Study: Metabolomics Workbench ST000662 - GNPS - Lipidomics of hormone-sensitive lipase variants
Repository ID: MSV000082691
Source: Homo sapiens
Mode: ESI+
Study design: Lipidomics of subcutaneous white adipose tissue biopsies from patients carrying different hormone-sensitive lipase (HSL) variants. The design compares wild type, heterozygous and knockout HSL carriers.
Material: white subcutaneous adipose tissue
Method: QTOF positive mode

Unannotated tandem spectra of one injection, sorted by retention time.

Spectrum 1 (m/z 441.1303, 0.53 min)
m/z 59.0619[349]  119.0513[131]  125.0993[67]  157.0910[100]  193.1221[56]  195.0322[112]  211.0984[117]  217.0205[89]  247.1800[189]  335.2747[73]  346.2778[112]  381.1154[78]  381.1609[117]  423.2090[82]  423.2641[206]  432.8181[229]  441.1298[10000].

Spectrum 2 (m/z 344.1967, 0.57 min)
m/z 59.0640[10000]  98.9838[697]  99.0815[205]  115.0556[466]  117.0740[172]  121.1014[240]  123.0801[323]  125.0954[168]  127.0767[263]  131.0870[269]  135.0432[487]  135.1186[263]  137.0968[217]  143.0474[204]  147.0775[185]  157.1019[191]  165.0847[183]  171.0438[419]  171.1141[166]  173.0594[313]  174.9910[617]  181.1149[171]  195.1373[351]  201.0543[2642]  221.1547[342]  237.1509[310]  251.0009[651]  273.1838[814]  286.1443[8643]  291.1962[2913]  291.2254[251]  309.2043[1382]  327.0058[858]  327.0770[1511]  327.2146[1718]  344.1987[6836].

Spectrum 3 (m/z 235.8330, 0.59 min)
m/z 58.0694[1154]  59.0721[410]  86.0988[10000]  87.1016[7612].

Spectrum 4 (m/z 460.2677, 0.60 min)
m/z 116.9685[179]  119.0858[2808]  226.1767[497]  235.1823[6441]  236.1795[1270]  295.1084[852]  379.2601[322]  415.2072[673]  443.1723[1392]  460.2733[10000].

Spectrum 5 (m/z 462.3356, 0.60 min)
m/z 58.0664[522]  73.0495[270]  89.0618[930]  118.0872[458]  133.0923[486]  177.1084[701]  212.2352[1228]  235.0925[807]  235.1833[323]  236.1866[648]  268.7107[345]  272.2573[1565]  276.2156[525]  290.2342[718]  298.2715[273]  304.2519[1798]  316.2921[750]  318.2638[1128]  330.2697[766]  334.2527[770]  341.0178[2112]  348.2744[1376]  349.2728[394]  360.3079[3501]  362.2934[1003]  364.2721[905]  392.3013[626]  404.3393[635]  406.3173[425]  420.3293[432]  429.0904[1201]  445.1156[2859]  445.3190[445]  453.8204[9170]  454.3221[898]  462.3336[10000].

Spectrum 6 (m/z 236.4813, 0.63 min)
m/z 58.0690[1465]  59.0715[622]  86.0985[10000]  87.1014[8975].

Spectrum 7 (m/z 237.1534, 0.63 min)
m/z 58.0683[895]  59.0715[482]  86.0982[10000]  87.1013[9075]  88.1040[2294]  116.9680[726]  195.0347[460].

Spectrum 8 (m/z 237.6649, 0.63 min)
m/z 58.0691[597]  59.0699[326]  86.0974[10000]  86.1208[184]  87.1007[9220]  88.1044[2981]  88.9398[199]  89.1065[149]  116.9672[958]  117.9721[172]  134.0822[183]  134.9765[123]  195.0399[240]  196.0401[148]  196.1474[166].

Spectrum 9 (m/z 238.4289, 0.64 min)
m/z 57.0733[385]  58.0680[676]  59.0712[412]  84.0806[210]  86.0975[7481]  87.1007[10000]  88.1044[4024]  89.1042[173]  89.1108[282]  116.9688[453]  117.9711[199]  154.0977[189]  165.1278[157]  196.0388[516]  196.1072[214]  221.1501[204].

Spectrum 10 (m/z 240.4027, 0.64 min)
m/z 57.0712[227]  85.0419[6183]  85.0499[830]  86.0999[1113]  98.9769[5072]  127.0877[10000]  140.0032[2661]  149.0240[549]  149.1346[366]  157.0952[376]  158.9936[756]  159.0310[756]  164.0844[384]  170.0915[782]  198.0926[422]  200.0620[849]  210.0921[435].

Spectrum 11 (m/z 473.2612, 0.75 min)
m/z 59.0639[2377]  59.0855[84]  86.0990[159]  116.9678[377]  195.0350[887]  196.0426[157]  197.0470[153]  233.1512[72]  235.1796[6489]  236.1848[712]  237.0851[569]  237.1863[1062]  238.0865[414]  238.1675[96]  238.1966[129]  238.9970[97]  239.0896[394]  239.1601[72]  257.1611[213]  279.0910[500]  317.1505[83]  331.1243[114]  357.1376[89]  390.9714[216]  411.1432[127]  413.1604[275]  413.2094[95]  432.2474[65]  455.3566[222]  473.2642[10000].

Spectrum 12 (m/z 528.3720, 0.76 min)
m/z 89.0605[277]  133.0855[403]  177.1107[236]  212.2386[346]  235.1801[3708]  236.1841[2620]  268.7094[252]  272.2596[368]  276.2173[398]  290.7271[282]  293.2333[557]  294.2347[1146]  304.2488[494]  312.7410[322]  316.2863[252]  318.2632[344]  334.2585[187]  334.7534[176]  344.2864[184]  348.2763[691]  360.3094[683]  362.2896[487]  392.3018[417]  404.3363[481]  406.3148[309]  420.3326[333]  448.3605[249]  468.1617[671]  492.3886[301]  519.8619[3262]  520.3668[522]  526.6815[173]  528.3735[10000].

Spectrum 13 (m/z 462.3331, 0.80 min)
m/z 89.0612[649]  133.0864[640]  177.1111[253]  212.2359[500]  268.7093[309]  272.2583[922]  276.2177[486]  290.7259[267]  298.2710[406]  300.2507[207]  304.2483[1439]  316.2861[464]  318.2642[1032]  320.2447[221]  334.2632[359]  341.0182[496]  348.2740[1632]  360.3109[934]  361.1768[283]  362.2887[511]  363.3014[355]  376.3027[426]  378.2851[278]  392.2997[804]  404.3379[591]  420.3301[675]  427.2985[231]  429.0892[276]  430.1737[325]  445.1214[534]  445.2274[348]  448.3635[208]  453.8208[5952]  454.3206[1024]  462.3349[10000].

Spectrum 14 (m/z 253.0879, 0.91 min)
m/z 59.0637[3884]  88.9378[224]  114.9519[349]  116.9685[7188]  119.0838[128]  133.1021[139]  134.9784[683]  147.1159[234]  152.9890[369]  159.0151[108]  195.0360[10000]  203.1782[244]  253.0877[1119].

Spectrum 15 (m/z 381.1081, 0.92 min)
m/z 57.0723[64]  59.0632[503]  84.0797[97]  127.0851[95]  133.0875[97]  135.0820[98]  137.0978[198]  145.0969[203]  149.0326[103]  154.9338[52]  167.0763[164]  172.9439[305]  195.0348[353]  210.1304[245]  237.9347[260]  239.1319[3677]  257.1485[744]  260.9560[545]  276.9842[105]  280.1605[1130]  280.2012[282]  299.1506[787]  299.1768[219]  303.9745[147]  321.1144[76]  321.1352[524]  321.2244[151]  322.2101[454]  322.9878[76]  323.2058[228]  339.9808[233]  363.3343[161]  364.3124[242]  372.7777[244]  381.1090[10000].

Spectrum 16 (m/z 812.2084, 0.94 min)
m/z 559.1719[177]  616.1777[473]  616.2419[117]  617.1797[2286]  618.0102[273]  618.1816[7417]  809.6351[134]  812.2095[10000].

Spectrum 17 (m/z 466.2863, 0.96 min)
m/z 100.0767[312]  254.2512[163]  272.2586[10000]  337.2716[184]  365.1436[356]  366.1472[100]  386.2961[113]  425.1867[108]  431.3511[109]  448.3561[127]  449.2153[102]  466.2872[1648].

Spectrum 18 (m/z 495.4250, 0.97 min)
m/z 59.0641[1770]  184.0743[447]  185.0786[191]  195.0359[392]  217.0190[61]  284.2563[64]  301.2928[106]  384.3239[93]  385.3105[135]  402.3373[178]  403.3205[86]  419.3563[50]  420.3438[182]  435.2182[64]  435.7864[51]  437.3745[2271]  460.3644[239]  463.3389[53]  477.1930[120]  477.3286[73]  477.3653[67]  478.3804[174]  493.7776[54]  495.4264[10000].

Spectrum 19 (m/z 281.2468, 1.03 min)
m/z 55.0583[304]  57.0747[1418]  58.0799[273]  67.0556[419]  69.0717[298]  81.0725[431]  91.0545[439]  93.0671[370]  95.0852[449]  97.1022[353]  98.9824[356]  121.0382[366]  123.0347[284]  123.1173[726]  127.0855[445]  127.1060[231]  133.1019[354]  138.0282[361]  141.1261[425]  149.0228[5928]  150.0264[7031]  151.0276[10000]  161.1337[325]  165.1668[362]  193.1613[533]  197.1075[575]  206.0937[734]  207.0907[1614]  222.1260[305]  239.1488[673]  239.1632[554]  245.2272[841]  253.2484[285]  263.2344[1351]  264.2335[624]  281.2455[1985].

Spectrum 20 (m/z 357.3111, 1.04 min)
m/z 59.0637[10000]  59.0910[119]  69.0386[258]  147.1150[188]  177.0898[515]  192.0728[430]  197.1525[490]  256.1679[248]  256.9595[807]  256.9742[373]  274.9693[514]  287.1395[131]  307.2615[543]  321.2165[1776]  321.2448[674]  338.9695[428]  339.2202[571]  340.2550[286]  340.3227[286].

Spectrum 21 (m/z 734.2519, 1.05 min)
m/z 557.1599[184]  616.1754[10000]  632.1717[170]  638.1573[188]  674.1791[347]  674.2248[1929]  734.2506[1033].

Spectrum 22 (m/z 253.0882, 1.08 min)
m/z 59.0639[4783]  88.9382[262]  114.9525[327]  116.9685[7998]  134.9785[714]  152.9878[274]  194.9922[104]  195.0359[10000]  253.0886[1392].

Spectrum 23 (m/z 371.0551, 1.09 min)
m/z 59.0635[2162]  69.0732[286]  71.0868[350]  111.0462[312]  116.9687[3789]  129.0554[743]  134.9746[403]  135.1159[207]  147.0656[359]  152.9887[342]  159.0155[299]  163.1106[303]  184.8546[856]  195.0363[6152]  211.1674[172]  226.9007[268]  232.9844[693]  259.1917[445]  267.0072[387]  268.2654[1548]  268.9474[861]  293.0021[541]  295.0059[407]  299.2697[547]  310.9943[1085]  315.1416[210]  329.0065[2778]  329.9857[287]  335.2930[1534]  336.2980[580]  353.0441[519]  353.2670[779]  353.2907[223]  353.3124[997]  355.0661[446]  371.0536[10000].

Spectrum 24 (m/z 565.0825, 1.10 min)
m/z 116.9674[312]  195.0360[2854]  252.9499[222]  268.9474[445]  310.9950[403]  329.0052[1815]  332.2780[191]  334.2506[179]  353.0409[296]  371.0546[10000]  371.1903[108]  371.2800[108]  373.0042[162]  376.3005[226]  377.3059[136]  506.2511[141]  556.3935[1085]  556.8934[264]  565.0882[1055].

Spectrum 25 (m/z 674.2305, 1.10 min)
m/z 441.9859[184]  498.1566[110]  555.1622[188]  557.1618[853]  614.1799[3542]  616.1762[10000]  633.1791[107]  638.1567[192]  674.2272[2389].

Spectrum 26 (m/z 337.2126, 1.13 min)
m/z 59.0634[10000]  69.0730[166]  84.0802[127]  95.0843[246]  107.0857[112]  116.9641[156]  125.0341[107]  127.0862[108]  143.1173[115]  143.1519[423]  174.9212[123]  175.1484[143]  193.0143[200]  195.0361[285]  195.0754[235]  201.0435[256]  212.1041[140]  214.9568[204]  216.9496[177]  235.0610[858]  235.1754[111]  236.1510[148]  254.1497[536]  277.0284[440]  277.1011[120]  279.0934[1641]  295.2166[289]  309.3151[169]  319.1977[270]  319.2730[301]  319.3004[386]  337.2101[3972].

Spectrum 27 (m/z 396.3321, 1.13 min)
m/z 55.0575[143]  57.0759[267]  59.0638[134]  71.0884[307]  89.0616[1465]  101.0600[231]  113.1318[185]  130.1591[125]  133.0859[1913]  149.0236[2126]  151.0963[145]  177.1117[838]  185.1897[187]  195.1214[192]  229.2158[194]  239.1488[4541]  249.0719[188]  253.1508[175]  261.1432[591]  273.2420[423]  295.1996[471]  337.2047[403]  338.2274[101]  378.0980[142]  379.2124[565]  379.2619[143]  379.3051[10000]  396.3275[8330].

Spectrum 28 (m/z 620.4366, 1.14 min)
m/z 89.0641[124]  133.0862[341]  165.0929[127]  177.1113[219]  184.0733[844]  191.1104[227]  233.1920[426]  277.2140[547]  297.1709[226]  365.2635[188]  397.2246[131]  415.2278[67]  491.2910[146]  519.1541[225]  585.3209[79]  603.4076[1372]  620.4401[10000].

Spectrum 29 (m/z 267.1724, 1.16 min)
m/z 57.0735[446]  59.0642[119]  80.9759[762]  84.0819[299]  95.0852[182]  98.9854[10000]  123.1139[138]  124.0509[104]  155.0464[2908]  165.0593[279]  166.0921[300]  183.0902[525]  184.1095[126]  184.1794[168]  191.1424[258]  209.1642[247]  211.1085[2871]  225.0983[373]  225.1257[825]  225.1543[406]  231.2113[236]  239.1525[192]  249.1100[196]  249.1690[294]  267.1718[4812].

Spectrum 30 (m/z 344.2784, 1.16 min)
m/z 59.0636[1371]  69.0780[597]  79.0581[639]  86.1012[1167]  95.0880[832]  98.9888[1206]  106.0518[786]  119.0879[637]  121.1000[692]  135.0434[2922]  149.0959[658]  149.1336[493]  152.0652[665]  153.0675[722]  187.1316[492]  199.1311[507]  227.1730[677]  242.9546[1260]  242.9871[560]  251.0467[1281]  255.2318[5790]  277.2060[897]  277.2204[588]  285.1484[607]  291.2349[843]  295.2221[1698]  303.1593[704]  309.2480[2291]  309.2799[869]  326.3004[811]  327.0102[975]  327.0792[10000]  327.2021[2240]  327.2523[569]  335.7608[1235]  344.2814[4024].

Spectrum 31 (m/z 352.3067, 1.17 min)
m/z 57.0720[282]  59.0630[186]  71.0898[215]  85.1029[209]  89.0623[999]  133.0872[1163]  146.8714[275]  148.8960[345]  149.0222[222]  151.0944[211]  177.1122[427]  195.0403[113]  195.1223[3447]  229.2136[214]  232.9828[985]  250.9904[247]  251.1431[128]  268.1522[132]  269.1532[265]  281.2481[136]  293.0042[1080]  303.2333[106]  310.1660[178]  310.1836[320]  311.1984[303]  334.2823[480]  335.0878[111]  335.1839[148]  335.2789[10000]  352.3095[2607].

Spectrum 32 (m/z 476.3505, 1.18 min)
m/z 59.0630[308]  89.0611[1036]  133.0873[817]  195.0361[360]  196.0384[321]  240.2681[977]  290.2279[391]  300.2464[298]  300.2873[298]  318.2643[307]  332.2779[970]  334.2568[299]  344.3161[638]  346.2978[427]  348.2702[749]  362.2901[927]  370.3318[221]  376.3048[1255]  377.3268[835]  379.3253[781]  390.3315[340]  394.1436[228]  394.3564[894]  396.3563[228]  406.3146[1213]  420.3195[352]  420.3370[1830]  432.3697[894]  441.3127[482]  448.3634[1031]  458.8384[368]  459.3387[491]  467.8373[7998]  468.3295[1302]  474.8408[250]  476.3526[10000].

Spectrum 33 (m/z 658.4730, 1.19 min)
m/z 89.0620[89]  133.0834[212]  221.1355[140]  227.2000[2693]  271.2280[86]  359.2774[149]  558.1597[210]  558.1802[74]  558.1967[74]  598.1512[166]  598.2112[128]  616.1855[260]  617.1362[78]  617.1792[6943]  638.1560[79]  641.4446[957]  658.4720[10000].

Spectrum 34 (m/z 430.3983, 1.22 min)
m/z 59.0628[4668]  59.0842[123]  86.0968[555]  87.0988[670]  125.0978[267]  133.0858[184]  133.0988[184]  151.0960[441]  157.0894[200]  191.1863[220]  195.0384[891]  235.1788[1615]  235.1921[244]  236.1825[3342]  236.2110[123]  237.0845[920]  333.2995[3159]  350.3249[1588]  372.0485[231]  377.3041[155]  389.2382[315]  395.3326[634]  412.2840[2266]  415.2373[10000]  430.3961[7983].

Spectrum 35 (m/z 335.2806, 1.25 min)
m/z 59.0637[1398]  59.0727[799]  89.0585[245]  97.0824[512]  98.9784[1423]  101.1117[1307]  116.9701[1967]  121.1055[858]  127.0891[293]  133.0826[2099]  141.1433[2470]  146.8710[945]  148.8886[2628]  149.0210[1587]  149.0309[317]  166.0677[1005]  170.8849[1019]  190.9106[1077]  195.1173[1815]  232.9814[1558]  233.9863[5852]  252.1328[413]  256.9642[10000]  257.0006[1875]  292.9990[890]  293.0064[2002]  294.0050[4458]  317.2185[1389]  317.2474[926]  335.2789[8671].

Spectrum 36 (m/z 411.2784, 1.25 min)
m/z 58.0741[397]  59.0634[260]  102.1007[117]  116.9671[375]  121.1031[127]  149.0262[1110]  150.0289[1038]  195.0296[242]  195.0381[121]  217.0180[8164]  256.9591[371]  293.0032[495]  310.1792[204]  366.2969[111]  393.2659[1246]  394.3284[862]  402.7884[116]  402.8040[349]  411.2831[10000].

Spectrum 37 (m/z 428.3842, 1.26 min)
m/z 59.0637[5308]  175.1478[253]  195.0316[133]  235.1793[1003]  267.1674[156]  327.0774[173]  327.1832[345]  375.3206[185]  387.1694[188]  392.2921[378]  411.3293[387]  428.3847[10000].

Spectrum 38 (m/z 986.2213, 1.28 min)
m/z 557.1611[165]  571.1790[172]  598.1663[346]  616.1772[187]  617.1890[109]  630.1929[1805]  792.0438[112]  792.1952[10000]  986.2219[2563].

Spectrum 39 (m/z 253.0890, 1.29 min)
m/z 59.0639[4619]  88.9380[260]  114.9522[317]  116.9684[8022]  134.9784[728]  152.9884[338]  195.0358[10000]  253.0894[1050].

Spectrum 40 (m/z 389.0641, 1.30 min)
m/z 116.9684[3455]  134.9783[471]  152.9892[267]  195.0356[10000]  207.0305[137]  223.0614[127]  329.0085[159]  371.0533[2001]  389.0655[651].
